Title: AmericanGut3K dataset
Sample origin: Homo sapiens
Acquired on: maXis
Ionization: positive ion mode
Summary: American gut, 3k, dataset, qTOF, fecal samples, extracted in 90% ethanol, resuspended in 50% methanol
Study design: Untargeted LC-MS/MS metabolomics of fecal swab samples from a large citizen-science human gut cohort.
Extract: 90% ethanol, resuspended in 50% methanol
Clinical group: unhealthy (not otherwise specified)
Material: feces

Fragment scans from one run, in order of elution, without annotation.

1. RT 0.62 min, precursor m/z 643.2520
118.9659 | 49%
200.9855 | 38%
209.0197 | 47%
212.9132 | 47%
229.0262 | 44%
275.8798 | 47%
330.1005 | 38%
406.1124 | 38%
423.2816 | 44%
424.1443 | 42%
483.0348 | 45%
495.1210 | 40%
496.0579 | 38%
513.0200 | 58%
518.0163 | 56%
542.0063 | 53%
555.2548 | 38%
563.5881 | 100%
617.2311 | 40%
626.2300 | 49%
638.9189 | 40%
640.9987 | 40%

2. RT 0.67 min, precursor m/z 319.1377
128.0489 | 8%
148.0729 | 13%
156.1364 | 7%
172.0910 | 7%
202.1385 | 5%
205.0728 | 7%
207.0629 | 11%
233.0002 | 7%
248.0590 | 6%
251.0338 | 6%
272.1306 | 6%
278.9199 | 8%
281.9432 | 7%
317.2908 | 5%
319.1360 | 100%

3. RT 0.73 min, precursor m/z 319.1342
121.0258 | 10%
142.9435 | 8%
157.1206 | 10%
171.1555 | 8%
174.0326 | 8%
176.0661 | 7%
215.0201 | 7%
227.9768 | 8%
239.0363 | 9%
241.1840 | 12%
247.9049 | 7%
248.0838 | 9%
269.0420 | 6%
275.9279 | 8%
282.0176 | 7%
282.0934 | 5%
284.8367 | 5%
288.3265 | 10%
297.0208 | 7%
304.1939 | 8%
317.1831 | 6%
319.1327 | 100%

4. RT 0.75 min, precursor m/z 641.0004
212.9150 | 28%
221.1105 | 28%
299.9732 | 43%
330.1006 | 100%
331.0869 | 32%
332.1147 | 38%
336.9821 | 38%
353.9664 | 31%
360.9507 | 27%
389.1520 | 38%
394.9511 | 31%
421.2866 | 43%
425.1557 | 27%
437.9652 | 26%
455.9940 | 31%
456.1133 | 42%
484.8565 | 39%
519.1923 | 26%
529.4484 | 47%
539.1754 | 26%
601.9209 | 31%
602.0209 | 23%

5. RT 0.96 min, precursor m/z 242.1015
139.0731 | 8%
153.0514 | 6%
169.0921 | 7%
203.0796 | 7%
242.1004 | 100%

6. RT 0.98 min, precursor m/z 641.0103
183.0831 | 81%
237.1544 | 61%
331.1183 | 100%
360.7985 | 56%
381.1208 | 64%
413.9639 | 86%
420.5147 | 61%
453.9276 | 53%
478.9897 | 56%
484.0335 | 53%
517.9800 | 72%
519.8000 | 64%
519.9660 | 64%
521.5081 | 67%
534.7752 | 47%
562.0033 | 61%
576.0518 | 58%
602.0363 | 53%
603.0242 | 44%
615.9214 | 78%
619.7187 | 44%

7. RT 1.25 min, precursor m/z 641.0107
199.1448 | 29%
247.9142 | 31%
394.0319 | 41%
408.9362 | 31%
447.6772 | 25%
470.0243 | 27%
489.7475 | 25%
514.8318 | 27%
518.8453 | 20%
537.5674 | 22%
540.0079 | 31%
542.0204 | 33%
565.2957 | 24%
589.9626 | 23%
602.0126 | 84%
603.0114 | 28%
633.0016 | 22%
641.0190 | 100%

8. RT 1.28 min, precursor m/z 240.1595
119.1238 | 6%
121.0663 | 7%
130.0695 | 7%
131.0623 | 6%
133.0541 | 5%
148.0760 | 100%
149.0765 | 10%
156.9955 | 4%
166.0843 | 39%
170.9738 | 7%
174.9661 | 5%
179.0658 | 5%
194.1919 | 5%
205.9385 | 7%
216.9321 | 6%
218.9927 | 6%
221.1098 | 4%
222.1492 | 31%
223.0933 | 5%
223.1541 | 5%
240.1568 | 27%

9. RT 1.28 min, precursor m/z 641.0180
191.9557 | 50%
197.0503 | 80%
258.8789 | 63%
286.9364 | 60%
317.9904 | 63%
342.8963 | 57%
350.9384 | 52%
374.0993 | 52%
377.0972 | 52%
416.9911 | 72%
433.9851 | 80%
459.5355 | 55%
463.7533 | 55%
470.0954 | 55%
473.0282 | 52%
480.3032 | 63%
518.8287 | 72%
534.9216 | 72%
584.7983 | 52%
591.9280 | 55%
601.9888 | 72%
602.0270 | 100%

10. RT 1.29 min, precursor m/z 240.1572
89.0607 | 11%
109.0982 | 5%
120.0864 | 8%
130.0605 | 8%
132.0481 | 7%
133.0531 | 7%
133.0803 | 8%
148.0758 | 100%
149.0791 | 12%
163.0003 | 6%
165.1053 | 5%
166.0846 | 25%
168.9419 | 6%
188.9055 | 7%
189.0995 | 5%
204.1360 | 9%
222.1481 | 65%
240.1548 | 27%

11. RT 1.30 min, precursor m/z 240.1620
117.0570 | 8%
121.0547 | 7%
136.9229 | 9%
137.0597 | 8%
137.0739 | 10%
148.0742 | 100%
149.0705 | 18%
150.0819 | 10%
166.0845 | 58%
167.0880 | 8%
185.0613 | 7%
186.0765 | 7%
211.0475 | 10%
222.1161 | 8%
222.1507 | 85%
233.0361 | 11%

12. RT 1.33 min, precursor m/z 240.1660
118.0635 | 14%
120.0780 | 15%
130.0657 | 8%
133.0494 | 5%
133.0820 | 11%
135.0651 | 6%
136.0757 | 5%
136.9361 | 7%
148.0770 | 100%
149.0797 | 5%
150.0966 | 8%
151.0977 | 5%
166.0874 | 35%
167.0903 | 8%
174.9781 | 6%
176.9258 | 7%
179.9837 | 6%
195.1208 | 7%
221.8576 | 5%
222.1476 | 33%
223.1559 | 14%
236.9843 | 9%

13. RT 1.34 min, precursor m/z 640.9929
243.9334 | 28%
265.9427 | 34%
289.3078 | 38%
325.2209 | 49%
381.7655 | 41%
411.9831 | 28%
462.7772 | 31%
463.2358 | 28%
517.1565 | 49%
521.1763 | 28%
537.5882 | 38%
546.0701 | 39%
549.0816 | 33%
558.9937 | 34%
562.0091 | 39%
568.9406 | 34%
592.2590 | 51%
602.0212 | 100%
603.0399 | 30%
603.9609 | 36%

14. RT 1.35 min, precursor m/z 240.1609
89.0573 | 10%
121.0674 | 7%
129.0732 | 9%
136.0852 | 6%
148.0744 | 100%
149.0804 | 7%
166.0848 | 73%
167.0834 | 6%
178.0701 | 7%
197.9397 | 5%
211.8589 | 8%
222.1497 | 45%
223.1156 | 7%
223.1510 | 11%

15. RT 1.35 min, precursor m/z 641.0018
206.9319 | 28%
316.8401 | 22%
340.8012 | 24%
341.0540 | 36%
393.9670 | 21%
395.9552 | 28%
406.8300 | 26%
432.8126 | 23%
436.5046 | 35%
439.9868 | 27%
453.0572 | 28%
500.9533 | 33%
517.1268 | 38%
521.7737 | 26%
524.7279 | 19%
540.0103 | 27%
565.9570 | 26%
582.0305 | 29%
585.3331 | 27%
602.0242 | 100%
640.9998 | 93%

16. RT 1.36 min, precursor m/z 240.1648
85.1007 | 8%
89.0609 | 10%
119.0640 | 7%
121.0596 | 8%
130.0625 | 8%
134.0549 | 10%
135.0063 | 10%
136.0364 | 8%
148.0758 | 100%
149.0800 | 12%
166.0216 | 7%
166.0843 | 35%
167.0878 | 7%
177.1066 | 6%
178.0869 | 10%
190.9447 | 6%
207.8650 | 15%
222.1491 | 83%
223.0097 | 7%
223.1502 | 14%
232.0097 | 9%
237.0519 | 6%

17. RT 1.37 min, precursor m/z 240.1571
84.9604 | 4%
89.0603 | 15%
120.0760 | 6%
121.0632 | 11%
121.0947 | 6%
133.0498 | 4%
140.1444 | 8%
148.0447 | 5%
148.0742 | 88%
149.0791 | 14%
166.0844 | 33%
196.1052 | 6%
218.0144 | 5%
222.0324 | 5%
222.1484 | 100%
223.1519 | 8%
227.1243 | 9%
240.1562 | 32%

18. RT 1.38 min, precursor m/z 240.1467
120.0774 | 4%
131.0471 | 15%
133.0492 | 13%
148.0746 | 100%
149.0744 | 7%
161.0927 | 6%
163.0021 | 12%
166.0862 | 82%
184.9661 | 6%
203.1003 | 5%
208.1001 | 6%
211.0258 | 9%
216.8508 | 8%
222.1468 | 29%
229.9435 | 8%

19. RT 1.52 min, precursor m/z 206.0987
118.0661 | 14%
132.0812 | 15%
132.9710 | 4%
143.0736 | 11%
144.0734 | 11%
146.0578 | 42%
156.9394 | 5%
159.0879 | 16%
165.0567 | 4%
170.0594 | 16%
188.0695 | 100%
189.0736 | 10%

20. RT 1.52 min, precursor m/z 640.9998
203.9724 | 31%
232.9200 | 26%
296.9301 | 24%
311.8705 | 22%
353.9561 | 19%
384.0338 | 24%
416.3656 | 44%
429.8004 | 25%
449.8346 | 32%
464.1802 | 31%
472.7421 | 19%
477.9851 | 25%
492.7400 | 26%
518.0005 | 23%
540.0325 | 33%
544.2042 | 23%
550.2043 | 30%
553.4243 | 25%
558.0421 | 19%
603.0218 | 19%
603.1657 | 19%
641.0015 | 100%

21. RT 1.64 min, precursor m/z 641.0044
199.0444 | 55%
232.9201 | 45%
246.0151 | 45%
306.8986 | 47%
332.9533 | 53%
333.3521 | 45%
360.9765 | 43%
381.7938 | 45%
403.9185 | 47%
453.9958 | 43%
466.0023 | 51%
506.3248 | 55%
510.0797 | 64%
538.0115 | 66%
572.0545 | 62%
575.9279 | 45%
581.9805 | 55%
601.9783 | 45%
602.0123 | 100%
602.8194 | 45%
603.0112 | 53%
640.9985 | 66%

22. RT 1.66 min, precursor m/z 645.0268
85.0248 | 78%
212.7914 | 53%
236.0647 | 67%
276.0360 | 53%
386.0662 | 44%
438.0400 | 72%
502.6756 | 78%
506.1231 | 100%
517.7560 | 53%
530.7283 | 69%
534.9525 | 56%
539.2039 | 58%
550.0516 | 67%
550.7078 | 50%
563.7682 | 56%
566.1669 | 78%
574.9456 | 61%
624.7632 | 86%
639.9788 | 47%
641.5160 | 58%
642.0001 | 86%
645.0305 | 64%

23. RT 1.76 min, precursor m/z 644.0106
136.0874 | 4%
195.0301 | 4%
254.9440 | 4%
264.9294 | 4%
271.0627 | 5%
324.7490 | 4%
419.0401 | 6%
426.9901 | 4%
437.0551 | 4%
437.8568 | 5%
440.1516 | 7%
483.9217 | 4%
495.0868 | 4%
512.9217 | 5%
522.1273 | 5%
547.0453 | 6%
602.0137 | 10%
622.0368 | 4%
641.0034 | 12%
641.4875 | 6%
642.3613 | 5%
644.0101 | 100%

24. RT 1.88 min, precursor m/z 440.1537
85.0285 | 15%
97.0290 | 8%
221.0246 | 11%
240.0842 | 10%
249.0641 | 7%
257.0337 | 8%
274.1251 | 8%
288.0951 | 11%
292.0911 | 8%
300.0985 | 9%
309.1034 | 13%
319.1659 | 8%
321.0948 | 16%
323.1382 | 11%
330.1060 | 18%
331.1343 | 8%
350.1300 | 12%
361.9840 | 7%
369.8974 | 8%
393.1342 | 8%
403.0913 | 8%
440.1552 | 100%

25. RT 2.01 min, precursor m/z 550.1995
102.0623 | 8%
139.0346 | 10%
143.0575 | 9%
169.0536 | 9%
217.0372 | 8%
223.0260 | 6%
237.0673 | 10%
274.0740 | 6%
301.0139 | 7%
320.9158 | 6%
330.1071 | 20%
335.1124 | 6%
336.1807 | 8%
347.8170 | 8%
379.0945 | 7%
412.1430 | 7%
434.6892 | 7%
443.4484 | 8%
462.5640 | 6%
479.0851 | 14%
481.1304 | 10%
550.1996 | 100%

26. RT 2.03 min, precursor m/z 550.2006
133.0987 | 9%
143.0528 | 11%
155.0462 | 15%
185.0794 | 8%
221.0320 | 15%
231.1230 | 9%
240.0592 | 16%
250.0912 | 11%
259.0506 | 15%
290.6960 | 10%
338.0306 | 8%
371.0107 | 10%
378.0638 | 9%
428.4670 | 9%
440.1559 | 14%
460.1326 | 8%
469.1648 | 9%
487.8714 | 10%
529.4611 | 10%
531.3014 | 10%
539.1334 | 8%
550.2036 | 100%

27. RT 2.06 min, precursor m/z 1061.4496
97.0298 | 10%
115.0749 | 12%
127.0398 | 13%
127.0773 | 10%
143.0712 | 77%
144.0749 | 17%
167.0667 | 11%
185.0756 | 25%
203.0888 | 45%
221.0986 | 100%
222.1029 | 11%
279.1445 | 39%
383.1519 | 38%
384.1439 | 14%
441.1921 | 27%
442.2000 | 11%
499.2379 | 11%
557.7253 | 9%
610.0960 | 9%
719.3219 | 9%
783.2902 | 10%
1005.9406 | 10%

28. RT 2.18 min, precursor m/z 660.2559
97.0272 | 8%
101.0605 | 8%
137.0302 | 7%
143.0707 | 16%
144.0718 | 8%
203.0728 | 9%
259.0471 | 13%
319.0822 | 11%
319.2010 | 9%
322.1029 | 8%
335.1117 | 9%
341.0336 | 8%
350.1172 | 9%
421.0945 | 8%
440.1337 | 9%
462.1747 | 8%
519.5000 | 10%
568.3221 | 8%
610.5931 | 12%
630.2483 | 10%
640.9899 | 11%
660.2461 | 100%

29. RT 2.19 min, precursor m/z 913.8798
87.0425 | 13%
97.0270 | 21%
113.0585 | 29%
117.0527 | 13%
143.0697 | 100%
183.0857 | 10%
185.0794 | 14%
203.0909 | 50%
221.1002 | 57%
222.1002 | 15%
275.0224 | 9%
279.1457 | 33%
325.1045 | 9%
349.9630 | 9%
380.1345 | 10%
383.1654 | 9%
441.1958 | 34%
441.6949 | 9%
481.1878 | 10%
811.2843 | 14%
823.3469 | 14%
823.3898 | 9%

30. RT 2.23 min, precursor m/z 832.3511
97.0253 | 16%
113.0591 | 14%
127.0374 | 18%
143.0702 | 100%
145.0507 | 19%
161.0835 | 11%
185.0805 | 19%
203.0914 | 53%
221.1001 | 54%
261.1295 | 7%
279.1418 | 25%
280.1497 | 11%
299.1104 | 9%
383.1484 | 18%
384.1531 | 14%
441.1966 | 15%
451.9330 | 7%
603.2579 | 17%
641.2544 | 9%
702.6714 | 7%
765.3116 | 8%
829.9807 | 7%

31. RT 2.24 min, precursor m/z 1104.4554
97.0303 | 26%
142.9353 | 10%
143.0687 | 100%
185.0796 | 35%
203.0940 | 38%
221.1003 | 72%
222.1027 | 23%
279.1417 | 11%
279.2084 | 14%
383.1526 | 28%
385.0446 | 11%
441.1989 | 12%
524.9901 | 11%
641.2215 | 11%
727.6762 | 10%
765.3035 | 20%
795.3063 | 9%
810.6324 | 10%
823.3541 | 12%
856.3419 | 12%
913.9950 | 9%
1065.3545 | 10%

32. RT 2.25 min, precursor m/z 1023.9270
113.0567 | 10%
117.0582 | 10%
128.0806 | 11%
143.0687 | 100%
144.0724 | 11%
145.0523 | 12%
155.0750 | 7%
173.0838 | 7%
185.0808 | 27%
203.0893 | 49%
221.0673 | 8%
221.1033 | 51%
222.1037 | 13%
249.0850 | 7%
279.1402 | 20%
383.1509 | 36%
384.1486 | 10%
413.2916 | 9%
435.9829 | 12%
440.1637 | 7%
603.2483 | 9%
857.3210 | 7%

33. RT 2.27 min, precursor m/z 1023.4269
117.0523 | 15%
143.0686 | 100%
168.0650 | 13%
185.0804 | 33%
203.0900 | 68%
221.1036 | 69%
279.1191 | 12%
279.1400 | 18%
337.1810 | 12%
382.1535 | 10%
383.1553 | 23%
384.1551 | 13%
441.1963 | 50%
500.3401 | 11%
500.7335 | 12%
522.7145 | 10%
545.1946 | 13%
546.2131 | 13%
551.2694 | 11%
603.2515 | 19%
705.3021 | 11%
736.4821 | 11%

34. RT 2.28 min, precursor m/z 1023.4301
127.0403 | 9%
143.0676 | 62%
144.0696 | 15%
185.0768 | 21%
203.0903 | 89%
205.0804 | 10%
221.0992 | 100%
222.1012 | 10%
279.1562 | 14%
325.1043 | 14%
330.1373 | 8%
383.1584 | 36%
425.2022 | 9%
441.1939 | 32%
442.2000 | 13%
528.1339 | 9%
545.1962 | 9%
603.2535 | 18%
765.3119 | 10%
796.5696 | 8%
823.3438 | 13%
943.2847 | 10%

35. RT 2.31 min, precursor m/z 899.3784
85.0313 | 11%
143.0696 | 100%
161.0805 | 25%
185.0779 | 26%
203.0872 | 11%
221.1048 | 30%
243.1184 | 19%
279.1405 | 35%
280.1546 | 27%
323.0253 | 13%
337.1796 | 14%
368.0591 | 11%
383.1517 | 22%
441.2011 | 12%
487.3123 | 12%
487.8123 | 11%
531.5924 | 14%
619.2036 | 11%
721.0730 | 12%
793.0266 | 13%
793.2680 | 12%
793.8280 | 15%

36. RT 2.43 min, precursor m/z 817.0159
221.0185 | 6%
238.9818 | 11%
416.9972 | 7%
417.9948 | 9%
419.0026 | 100%
420.0072 | 12%
420.9998 | 78%
422.0020 | 11%
422.9983 | 17%

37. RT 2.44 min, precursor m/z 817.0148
221.0191 | 7%
238.9863 | 5%
416.9920 | 12%
417.9925 | 11%
418.4931 | 4%
419.0028 | 100%
420.0045 | 12%
420.9994 | 87%
422.0008 | 8%
422.9965 | 18%

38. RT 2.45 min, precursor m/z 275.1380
115.0851 | 4%
130.9976 | 4%
132.0809 | 6%
132.9198 | 4%
178.0909 | 6%
203.0912 | 5%
229.1230 | 4%
273.2086 | 4%
275.1402 | 100%

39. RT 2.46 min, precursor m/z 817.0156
221.0175 | 7%
238.9841 | 8%
240.9762 | 5%
308.9954 | 4%
415.9914 | 5%
417.9940 | 9%
418.4926 | 6%
419.0033 | 100%
420.0015 | 17%
421.0017 | 78%
422.0071 | 10%
422.9946 | 21%

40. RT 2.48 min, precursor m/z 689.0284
157.0959 | 12%
165.0515 | 8%
213.0478 | 9%
221.0174 | 23%
227.0749 | 9%
238.9830 | 8%
271.0298 | 14%
290.0150 | 10%
293.0100 | 82%
314.9890 | 16%
371.0421 | 11%
384.2506 | 9%
392.9214 | 10%
419.0026 | 100%
419.9988 | 14%
420.9962 | 55%
422.9961 | 15%
458.2776 | 10%
492.0750 | 12%
579.2149 | 8%
633.2623 | 14%
637.5536 | 10%

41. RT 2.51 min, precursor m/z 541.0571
156.0103 | 51%
157.0126 | 6%
271.0309 | 100%
272.0337 | 17%
273.0290 | 14%

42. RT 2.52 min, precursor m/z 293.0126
79.0525 | 4%
130.0723 | 4%
156.0075 | 7%
176.1043 | 4%
177.0199 | 5%
200.0652 | 4%
211.0074 | 3%
267.9762 | 6%
276.0830 | 4%
290.9859 | 3%
291.1351 | 4%
293.0131 | 100%

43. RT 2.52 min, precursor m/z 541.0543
132.8322 | 7%
156.0107 | 63%
167.1036 | 10%
172.9873 | 6%
177.9734 | 6%
209.0030 | 5%
216.1353 | 8%
222.0412 | 5%
244.9221 | 7%
271.0300 | 100%
272.0200 | 12%
273.0281 | 14%
275.9947 | 7%
289.9957 | 5%
296.8638 | 6%
302.0701 | 7%
311.1037 | 6%
339.2466 | 5%
372.1247 | 5%
459.2776 | 5%
460.2815 | 7%
539.3309 | 7%

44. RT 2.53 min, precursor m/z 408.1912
113.0513 | 3%
212.9233 | 3%
232.8966 | 3%
253.1531 | 3%
295.1564 | 3%
302.8954 | 5%
303.1824 | 3%
305.1455 | 4%
306.1587 | 4%
321.2122 | 3%
331.1675 | 3%
347.9872 | 3%
349.1816 | 50%
350.1802 | 10%
357.2249 | 6%
361.1857 | 4%
372.2529 | 3%
374.3585 | 5%
390.1257 | 4%
392.9879 | 4%
397.0046 | 4%
408.1913 | 100%

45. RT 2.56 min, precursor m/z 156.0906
80.0475 | 5%
98.0584 | 7%
108.0439 | 15%
109.0450 | 6%
113.9632 | 9%
124.9992 | 6%
132.9742 | 5%
136.1148 | 9%
145.0555 | 7%
146.0568 | 11%
146.9067 | 5%
156.0910 | 100%

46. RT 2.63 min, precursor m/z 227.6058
89.9413 | 26%
145.0201 | 25%
148.0085 | 24%
151.0148 | 28%
156.0753 | 29%
157.0132 | 23%
161.0606 | 68%
161.9672 | 24%
163.0270 | 72%
171.0324 | 35%
180.0973 | 22%
185.0760 | 31%
186.9551 | 30%
189.0417 | 23%
190.0508 | 33%
196.0942 | 29%
205.1006 | 52%
206.0940 | 58%
207.0516 | 100%
209.9790 | 31%
211.0626 | 22%
218.1315 | 23%

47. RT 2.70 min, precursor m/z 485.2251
180.1023 | 6%
423.2256 | 13%
481.2616 | 4%
482.2064 | 5%
482.2651 | 100%
483.2692 | 41%

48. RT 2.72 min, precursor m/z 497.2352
155.0805 | 2%
221.1562 | 2%
243.1180 | 3%
248.1029 | 2%
274.1025 | 3%
279.1213 | 2%
297.0916 | 2%
321.3698 | 3%
333.1743 | 3%
340.7603 | 2%
344.1626 | 2%
350.2218 | 3%
415.0875 | 3%
437.2451 | 2%
464.7599 | 3%
465.2740 | 2%
479.1013 | 3%
479.5033 | 3%
479.9799 | 4%
495.2384 | 20%
495.2949 | 3%
497.2347 | 100%

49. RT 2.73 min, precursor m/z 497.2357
437.2370 | 10%
495.2412 | 100%
497.2340 | 25%

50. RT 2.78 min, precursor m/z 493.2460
116.0392 | 23%
133.0981 | 25%
181.0986 | 21%
182.1085 | 23%
193.1006 | 25%
215.0848 | 40%
235.1268 | 24%
244.0911 | 21%
256.9843 | 22%
258.1158 | 27%
264.1968 | 23%
284.1731 | 22%
285.9044 | 21%
291.9606 | 27%
386.0265 | 25%
437.2368 | 23%
473.2281 | 27%
474.2803 | 21%
476.5607 | 21%
490.2857 | 33%
491.2897 | 22%
493.2453 | 100%

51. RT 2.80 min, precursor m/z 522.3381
89.0590 | 42%
133.0851 | 45%
177.1111 | 15%
221.1387 | 9%
459.2791 | 5%
503.3061 | 100%
504.3105 | 21%
505.3115 | 6%
520.3322 | 93%
522.3401 | 7%

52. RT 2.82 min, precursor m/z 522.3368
87.0450 | 4%
89.0596 | 41%
90.0636 | 4%
133.0851 | 51%
177.1103 | 16%
221.1374 | 6%
265.1657 | 5%
309.1879 | 4%
503.3064 | 100%
504.3099 | 24%
520.3320 | 85%
522.3423 | 6%

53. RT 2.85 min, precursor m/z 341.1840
81.0676 | 6%
82.0652 | 6%
123.1670 | 5%
124.0839 | 9%
135.0982 | 8%
149.0989 | 11%
188.0726 | 6%
195.0852 | 12%
202.0892 | 6%
218.0747 | 5%
227.1852 | 6%
233.0342 | 5%
242.0849 | 6%
250.0178 | 11%
258.1527 | 6%
259.1347 | 5%
294.1784 | 8%
312.9507 | 7%
322.1660 | 8%
328.9878 | 10%
339.1888 | 8%
341.1845 | 100%

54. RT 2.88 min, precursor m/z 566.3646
89.0594 | 33%
133.0850 | 38%
177.1111 | 16%
221.1380 | 6%
547.3335 | 71%
548.3370 | 15%
549.3389 | 4%
564.3580 | 100%
566.3672 | 5%

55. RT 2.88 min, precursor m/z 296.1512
105.0319 | 5%
113.0174 | 5%
122.9185 | 6%
133.0886 | 7%
159.1163 | 6%
162.0926 | 4%
179.0092 | 11%
193.0582 | 4%
208.0965 | 4%
210.9536 | 5%
244.1183 | 5%
248.9279 | 7%
250.1942 | 5%
254.9977 | 6%
273.0141 | 6%
279.1591 | 6%
285.0591 | 4%
286.1604 | 6%
287.1387 | 6%
290.2492 | 6%
294.1405 | 10%
296.1498 | 100%

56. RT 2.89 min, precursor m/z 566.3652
89.0591 | 36%
133.0852 | 41%
177.1108 | 17%
221.1381 | 7%
547.3323 | 63%
548.3326 | 17%
549.3431 | 6%
564.3580 | 100%
566.3658 | 8%

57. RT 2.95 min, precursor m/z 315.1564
89.0605 | 10%
106.0437 | 2%
120.0785 | 5%
133.0830 | 8%
139.1149 | 2%
144.0693 | 2%
155.1001 | 2%
168.0795 | 2%
177.1096 | 2%
180.8515 | 3%
188.1126 | 2%
196.0818 | 2%
225.1277 | 2%
251.0769 | 3%
271.1280 | 2%
277.2271 | 2%
278.1020 | 3%
293.1414 | 8%
295.1311 | 2%
307.1733 | 3%
313.1667 | 3%
315.1560 | 100%

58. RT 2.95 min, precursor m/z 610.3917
87.0431 | 4%
89.0591 | 27%
133.0853 | 25%
177.1120 | 10%
221.1357 | 6%
591.3583 | 50%
592.3627 | 13%
608.3856 | 100%
610.3939 | 9%

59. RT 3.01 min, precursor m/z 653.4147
87.0449 | 12%
89.0592 | 83%
131.0575 | 7%
133.0845 | 100%
134.0876 | 13%
177.1117 | 11%
201.1119 | 6%
221.1461 | 9%
265.1639 | 7%
283.1715 | 6%
284.1868 | 9%
291.1824 | 5%
295.2045 | 5%
309.1931 | 7%
352.1623 | 7%
397.2418 | 5%
591.3696 | 5%
635.3855 | 75%
636.3414 | 6%
636.3956 | 27%
637.3975 | 11%
653.4200 | 95%

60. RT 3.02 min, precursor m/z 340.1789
83.0821 | 2%
89.0609 | 2%
90.0630 | 2%
111.0403 | 2%
133.0877 | 3%
134.0871 | 2%
148.9769 | 2%
177.1109 | 2%
188.0954 | 3%
205.0698 | 3%
229.0838 | 2%
245.1267 | 2%
250.8808 | 3%
254.1515 | 2%
260.1106 | 3%
263.1188 | 2%
274.1013 | 2%
283.1728 | 2%
301.1267 | 2%
330.1951 | 2%
338.1703 | 5%
340.1779 | 100%

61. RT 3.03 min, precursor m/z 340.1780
86.0959 | 1%
87.0445 | 1%
89.0596 | 1%
106.1225 | 1%
126.0934 | 1%
143.0808 | 1%
145.0791 | 2%
172.9879 | 1%
185.1319 | 2%
210.1145 | 1%
211.0943 | 1%
221.1387 | 1%
231.0434 | 1%
274.1313 | 1%
298.9095 | 1%
299.6852 | 1%
300.1201 | 1%
322.1333 | 1%
335.0004 | 1%
337.6653 | 1%
338.1792 | 2%
340.1779 | 100%

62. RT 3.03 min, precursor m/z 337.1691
89.0604 | 22%
133.0836 | 22%
144.0783 | 6%
151.8379 | 6%
161.0620 | 8%
163.0025 | 4%
166.0889 | 15%
174.0720 | 4%
177.0011 | 4%
177.1110 | 4%
196.0842 | 8%
205.0896 | 4%
207.0558 | 6%
210.1155 | 14%
227.1068 | 5%
233.0641 | 5%
251.0863 | 13%
262.0988 | 4%
284.1238 | 4%
315.1452 | 9%
329.7082 | 4%
337.1697 | 100%

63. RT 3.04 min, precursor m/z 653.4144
89.0591 | 44%
133.0840 | 58%
134.0872 | 5%
177.1128 | 24%
221.1363 | 3%
283.1772 | 3%
327.2031 | 3%
547.3282 | 3%
635.3834 | 68%
636.3895 | 20%
637.3985 | 6%
638.3970 | 3%
650.3658 | 3%
653.4141 | 100%
